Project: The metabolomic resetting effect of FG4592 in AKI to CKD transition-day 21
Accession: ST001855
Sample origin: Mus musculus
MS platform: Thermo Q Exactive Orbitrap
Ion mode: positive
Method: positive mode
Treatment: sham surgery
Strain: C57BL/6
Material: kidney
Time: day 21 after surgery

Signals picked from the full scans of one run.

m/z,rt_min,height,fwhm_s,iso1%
200.1,1.94,2.5e5,16,-
242.6,1.94,2.3e5,6,-
333.2,1.94,2.2e5,9,-
112.1,1.94,2.1e5,17,-
179.1,1.94,2.0e5,10,-
122.1,1.94,2.0e5,20,-
194.0,1.97,2.3e6,5,-
263.1,1.97,1.3e6,9,-
172.1,1.97,1.3e6,7,7
176.0,1.97,1.0e6,7,11
190.1,1.97,9.3e5,6,-
112.1,1.97,8.4e5,6,-
256.1,1.97,6.8e5,6,-
107.1,1.97,4.7e5,16,-
187.0,1.97,4.6e5,26,-
260.1,1.97,3.7e5,11,-
210.1,1.97,3.1e5,7,-
167.1,1.97,2.9e5,7,-
221.1,1.97,2.9e5,15,-
187.1,1.97,2.4e5,6,-
206.2,1.97,2.1e5,6,-
89.1,1.97,2.0e5,19,-
179.1,1.97,2.0e5,30,-
179.1,1.97,1.8e5,6,-
244.1,1.99,2.0e6,7,-
128.1,1.99,1.6e6,6,-
112.0,1.99,1.6e6,6,-
192.0,1.99,1.6e6,6,-
141.1,1.99,9.1e5,6,-
176.0,1.99,8.0e5,6,14
180.1,1.99,5.9e5,28,-
140.1,1.99,4.2e5,7,-
115.1,1.99,2.5e5,12,-
142.1,1.99,2.2e5,17,-
361.2,1.99,2.2e5,6,-
116.1,2.02,3.3e6,14,-
163.1,2.02,2.2e6,6,-
171.1,2.02,1.6e6,8,-
119.1,2.02,1.3e6,6,-
144.1,2.02,1.3e6,12,-
156.0,2.02,1.2e6,6,17
224.1,2.02,9.4e5,7,-
186.1,2.04,3.1e6,5,13
173.1,2.04,2.5e6,4,-
161.1,2.04,2.4e6,8,-
219.1,2.04,1.9e6,8,12
144.1,2.04,1.9e6,12,-
120.1,2.04,1.3e6,9,-
244.1,2.04,1.3e6,4,-
217.1,2.04,8.4e5,4,-
131.0,2.04,7.1e5,13,-
307.1,2.04,5.5e5,5,-
277.2,2.04,4.8e5,6,-
351.2,2.04,4.6e5,8,-
428.1,2.04,4.1e5,26,-
98.1,2.04,3.7e5,9,-
167.1,2.04,2.1e5,16,-
262.1,2.06,3.1e6,3,-
168.1,2.06,2.4e6,5,17
271.1,2.06,2.4e6,5,-
119.0,2.06,2.3e6,3,-
158.1,2.06,2.1e6,8,-
247.1,2.06,2.0e6,3,-
245.1,2.06,1.9e6,6,13
217.2,2.06,1.6e6,3,16
177.0,2.06,1.6e6,179,-
291.2,2.06,1.5e6,3,-
226.1,2.06,1.5e6,6,-
219.1,2.06,1.4e6,8,17
277.1,2.06,1.3e6,5,-
147.0,2.06,1.2e6,6,-
190.1,2.06,1.2e6,5,-
163.1,2.06,1.0e6,5,-
313.0,2.06,1.0e6,5,-
287.1,2.06,9.6e5,5,-
225.0,2.06,9.3e5,6,-
172.1,2.06,8.6e5,5,-
169.0,2.06,8.6e5,5,-
321.1,2.06,8.5e5,6,-
228.1,2.06,8.1e5,7,-
260.2,2.06,8.0e5,7,-
125.1,2.06,8.0e5,5,-
186.1,2.06,7.9e5,3,-
364.1,2.06,7.7e5,5,-
154.0,2.06,7.6e5,5,-
298.2,2.06,7.3e5,8,-
100.0,2.06,7.2e5,36,-
255.1,2.06,4.2e5,5,-
105.0,2.06,3.9e5,9,-
276.1,2.06,3.9e5,4,-
192.1,2.06,3.5e5,9,-
431.1,2.06,3.5e5,9,-
180.1,2.06,3.2e5,12,-
87.1,2.06,3.0e5,9,-
211.1,2.06,3.0e5,7,-
143.1,2.06,2.8e5,6,-
447.3,2.06,2.4e5,10,-
228.2,2.06,2.3e5,12,-
181.1,2.06,2.2e5,27,-
109.2,2.06,2.0e5,9,-
102.1,2.08,3.4e6,7,-
186.1,2.08,3.3e6,5,23
157.1,2.08,3.3e6,3,-
248.1,2.08,3.2e6,3,-
154.0,2.08,2.5e6,6,-
131.1,2.08,2.2e6,8,-
136.1,2.08,2.2e6,5,-
262.1,2.08,2.2e6,5,-
123.1,2.08,2.1e6,3,-
196.1,2.08,2.1e6,3,-
362.1,2.08,2.0e6,3,19
261.1,2.08,1.8e6,5,-
166.1,2.08,1.7e6,8,13
326.0,2.08,1.6e6,3,-
303.1,2.08,1.5e6,5,-
166.1,2.08,1.5e6,8,15
190.1,2.08,1.5e6,5,-
231.1,2.08,1.5e6,5,-
151.1,2.08,1.4e6,6,-
228.1,2.08,1.4e6,6,-
193.1,2.08,1.4e6,8,-
156.1,2.08,1.2e6,6,-
159.0,2.08,1.1e6,5,-
347.2,2.08,1.1e6,8,-
214.1,2.08,1.0e6,5,-
170.1,2.08,9.6e5,5,-
128.0,2.08,8.1e5,5,-
201.1,2.08,8.0e5,6,-
327.0,2.08,7.7e5,6,-
154.0,2.08,7.1e5,6,-
245.1,2.08,6.1e5,5,-
189.1,2.08,5.6e5,10,-
100.1,2.08,4.6e5,10,-
227.1,2.08,4.4e5,6,-
290.1,2.08,3.0e5,9,-
313.1,2.08,2.8e5,6,-
212.1,2.08,2.7e5,7,-
194.1,2.10,2.0e6,5,6
121.1,2.10,1.8e6,5,-
96.0,2.10,3.7e5,6,-
99.0,2.10,2.3e5,16,-
116.1,2.12,2.1e6,4,-
164.1,2.12,1.6e6,4,6
102.1,2.12,1.3e6,5,12
148.0,2.12,1.1e6,7,-
118.1,2.12,9.9e5,7,-
267.1,2.12,7.5e5,5,-
229.1,2.12,5.9e5,9,-
223.1,2.12,4.0e5,9,-
620.3,2.12,2.9e5,5,-
205.1,2.14,2.4e6,9,-
114.1,2.14,7.1e5,26,-
155.1,2.14,5.2e5,16,-
368.1,2.14,2.8e5,7,-
112.0,2.14,2.7e5,26,-
404.2,2.14,2.6e5,6,-
141.1,2.14,1.9e5,14,-
127.0,2.16,2.4e6,7,9
144.1,2.16,1.2e6,6,-
98.5,2.16,1.1e6,32,-
110.0,2.16,6.6e5,19,-
156.1,2.16,6.2e5,19,-
230.1,2.16,5.5e5,9,-
164.1,2.16,4.8e5,10,20
195.1,2.16,2.2e5,9,-
153.0,2.19,2.5e6,12,-
145.1,2.19,2.1e6,6,-
116.1,2.19,1.7e6,15,10
128.1,2.19,1.6e6,9,-
155.0,2.19,1.4e6,37,-
126.1,2.19,9.4e5,6,-
83.1,2.19,7.3e5,31,-
230.1,2.19,7.3e5,11,-
261.1,2.19,7.2e5,10,-
119.1,2.19,7.1e5,46,-
89.1,2.19,5.4e5,7,-
140.1,2.19,3.7e5,10,-
169.1,2.19,3.0e5,4,-
112.0,2.19,2.9e5,54,-
174.1,2.19,2.8e5,7,-
222.1,2.19,2.6e5,10,-
194.0,2.19,1.8e5,57,-
136.1,2.21,1.7e6,10,-
190.0,2.21,5.0e5,29,-
237.2,2.21,4.2e5,19,-
110.1,2.21,4.0e5,66,-
185.1,2.21,2.8e5,29,-
155.1,2.21,2.7e5,7,-
104.1,2.24,1.2e6,30,-
127.1,2.24,9.0e5,6,-
87.0,2.24,6.7e5,22,-
171.1,2.26,1.9e6,9,13
99.0,2.26,1.7e6,33,12
187.1,2.26,2.7e5,7,-
143.1,2.26,1.9e5,18,-
235.0,2.26,1.9e5,25,-
205.1,2.28,2.5e6,4,-
132.1,2.28,2.3e6,13,-
114.0,2.28,1.7e6,54,15
144.1,2.28,1.1e6,19,11
154.1,2.28,2.4e5,6,-
217.2,2.28,2.1e5,25,-
136.1,2.31,1.6e6,13,-
166.1,2.31,6.1e5,24,-
140.0,2.31,3.7e5,25,-
165.1,2.31,2.5e5,12,-
205.1,2.33,2.9e6,15,-
127.0,2.33,2.4e6,12,-
171.1,2.33,1.9e6,7,13
128.1,2.33,1.5e6,12,5
314.1,2.33,1.3e6,18,-
182.1,2.33,1.2e6,10,-
144.1,2.33,1.0e6,10,13
160.0,2.33,8.6e5,13,-
111.1,2.33,6.7e5,15,-
223.1,2.33,6.1e5,244,-
119.1,2.33,5.6e5,9,-
364.1,2.33,4.3e5,10,-
237.2,2.33,4.2e5,6,-
169.1,2.33,3.8e5,15,-
221.1,2.33,3.7e5,16,-
142.1,2.33,2.9e5,26,-
234.9,2.33,2.8e5,32,-
179.1,2.33,2.5e5,21,-
211.1,2.33,2.4e5,22,-
174.1,2.33,2.2e5,24,-
117.1,2.33,1.9e5,10,-
205.1,2.36,2.6e6,18,-
153.1,2.36,4.0e5,18,-
222.1,2.36,3.5e5,32,-
276.1,2.36,3.0e5,9,-
296.1,2.36,2.7e5,16,-
332.6,2.36,2.2e5,6,-
224.1,2.38,1.1e6,21,12
144.1,2.38,1.1e6,12,10
131.0,2.38,4.7e5,194,-
155.1,2.38,2.7e5,34,-
156.1,2.38,2.2e5,13,-
127.0,2.41,2.7e6,21,-
156.0,2.41,7.9e5,19,-
250.1,2.41,5.8e5,7,-
147.0,2.41,5.3e5,189,-
204.1,2.41,5.0e5,9,-
301.1,2.41,4.3e5,79,-
176.1,2.41,4.0e5,16,-
232.1,2.41,2.2e5,9,-
315.1,2.41,1.9e5,26,-
216.1,2.43,8.4e5,6,23
115.1,2.43,2.7e5,13,-
98.1,2.43,2.6e5,29,-
147.1,2.43,2.4e5,6,-
349.1,2.43,2.2e5,10,-
99.5,2.43,2.1e5,35,-
231.0,2.43,2.0e5,10,-
282.9,2.43,2.0e5,9,-
164.1,2.43,1.8e5,16,-
205.1,2.46,2.6e6,8,-
133.1,2.46,1.2e6,9,11
144.1,2.46,1.2e6,6,-
129.0,2.46,9.3e5,228,-
111.1,2.46,7.6e5,21,-
129.1,2.46,5.7e5,24,-
276.1,2.46,3.6e5,12,-
187.1,2.46,2.7e5,12,-
249.1,2.46,2.3e5,21,-
171.1,2.48,1.8e6,6,-
294.2,2.48,1.2e6,18,14
213.1,2.48,8.1e5,9,17
148.0,2.48,7.1e5,7,-
284.1,2.48,6.5e5,6,-
104.1,2.48,6.5e5,7,-
281.2,2.48,4.5e5,208,-
133.0,2.51,3.3e6,10,4
113.0,2.51,1.9e6,6,-
127.1,2.51,9.1e5,9,-
130.1,2.51,8.2e5,9,-
119.0,2.51,4.0e5,15,-
200.1,2.51,2.3e5,10,-
144.1,2.53,8.2e5,10,-
140.1,2.53,4.4e5,31,-
206.1,2.53,3.3e5,12,-
168.1,2.53,2.1e5,7,-
188.1,2.53,1.8e5,19,-
102.1,2.55,1.8e6,15,10
128.1,2.55,1.8e6,15,-
133.1,2.55,4.4e5,6,-
137.1,2.55,4.1e5,10,-
99.0,2.55,3.4e5,15,-
147.1,2.55,2.9e5,16,-
153.1,2.55,2.6e5,15,-
200.1,2.55,2.4e5,25,-
174.1,2.55,2.4e5,25,-
117.1,2.55,1.9e5,12,-
166.1,2.55,1.9e5,16,-
127.1,2.55,1.9e5,12,-
112.1,2.55,1.9e5,26,-
410.3,2.58,1.7e6,12,25
144.1,2.58,1.3e6,25,-
87.1,2.58,1.2e6,7,-
183.0,2.58,8.8e5,7,12
213.1,2.58,8.2e5,24,16
115.0,2.58,6.2e5,28,-
190.1,2.58,4.3e5,9,-
169.0,2.58,4.2e5,7,-
153.1,2.58,3.7e5,10,-
219.1,2.58,3.5e5,7,-
167.1,2.58,3.2e5,40,-
131.1,2.58,2.9e5,10,-
135.1,2.58,2.8e5,22,-
231.2,2.58,2.7e5,13,-
100.1,2.58,2.6e5,36,-
167.1,2.58,2.6e5,22,-
140.0,2.58,1.8e5,18,-
114.1,2.60,6.2e5,9,-
205.1,2.60,5.0e5,10,-
180.1,2.60,4.5e5,216,-
247.1,2.60,3.0e5,9,-
122.1,2.60,2.2e5,48,-
202.1,2.60,1.9e5,16,-
183.1,2.60,1.8e5,10,-
268.1,2.63,1.0e6,12,17
166.1,2.63,6.4e5,17,-
169.1,2.63,3.4e5,19,-
187.1,2.63,2.9e5,25,-
221.2,2.63,2.7e5,24,-
133.0,2.63,2.7e5,7,-
174.1,2.63,2.5e5,19,-
128.1,2.65,1.7e6,19,-
152.1,2.65,1.4e6,10,-
144.1,2.65,1.1e6,6,13
130.1,2.65,1.0e6,9,-
156.0,2.65,9.3e5,24,-
88.1,2.65,4.9e5,53,-
168.1,2.65,3.0e5,12,-
154.1,2.65,2.8e5,36,-
143.1,2.65,2.3e5,28,-
141.1,2.65,2.1e5,37,-
324.2,2.68,3.4e6,19,-
171.1,2.68,2.1e6,22,-
284.1,2.68,1.7e6,21,13
116.1,2.68,1.6e6,38,-
114.1,2.68,7.4e5,15,-
214.1,2.68,7.3e5,9,20
114.1,2.68,6.4e5,6,-
132.1,2.68,6.3e5,16,-
270.1,2.68,3.3e5,7,-
156.1,2.68,3.1e5,22,-
121.1,2.68,3.1e5,37,-
331.3,2.68,2.7e5,56,-
170.1,2.68,2.6e5,25,-
102.0,2.68,1.9e5,18,-
162.1,2.68,1.9e5,19,-
127.0,2.70,2.4e6,8,12
205.1,2.70,2.3e6,6,-
143.0,2.70,8.8e5,6,-
115.0,2.70,5.9e5,16,-
237.2,2.70,4.6e5,8,-
182.1,2.70,4.6e5,9,-
153.1,2.70,3.8e5,33,-
120.1,2.73,5.1e5,12,-
221.1,2.73,3.4e5,6,-
229.1,2.73,2.2e5,15,-
204.1,2.73,2.1e5,21,-
145.0,2.75,2.8e6,37,14
287.2,2.75,2.1e6,9,13
273.1,2.75,1.8e6,6,-
143.0,2.75,1.1e6,6,-
144.1,2.75,9.1e5,15,-
153.0,2.75,7.6e5,28,-
182.1,2.75,5.5e5,6,-
99.1,2.75,5.1e5,22,-
405.1,2.75,4.4e5,8,-
123.0,2.75,3.6e5,22,-
254.0,2.75,2.7e5,6,-
155.1,2.75,2.7e5,6,-
115.1,2.75,2.3e5,14,-
143.1,2.75,2.0e5,22,-
155.1,2.75,1.9e5,15,-
159.0,2.78,1.7e6,6,-
130.1,2.78,7.6e5,8,-
114.1,2.78,7.4e5,33,-
90.1,2.78,6.7e5,17,-
151.1,2.78,6.1e5,17,-
100.0,2.78,5.4e5,277,-
239.1,2.78,4.8e5,8,-
159.0,2.78,3.3e5,6,-
99.0,2.78,3.2e5,25,-
142.1,2.78,3.1e5,28,-
179.1,2.78,2.1e5,8,-
127.1,2.78,1.8e5,12,-
152.1,2.80,1.1e6,11,11
143.0,2.80,1.1e6,6,-
135.1,2.80,2.2e5,18,-
241.2,2.80,1.8e5,38,-
145.0,2.83,2.6e6,14,15
159.0,2.83,2.0e6,54,-
160.0,2.83,8.7e5,8,-
183.0,2.83,8.5e5,6,15
228.1,2.83,6.4e5,8,-
114.1,2.83,6.3e5,15,-
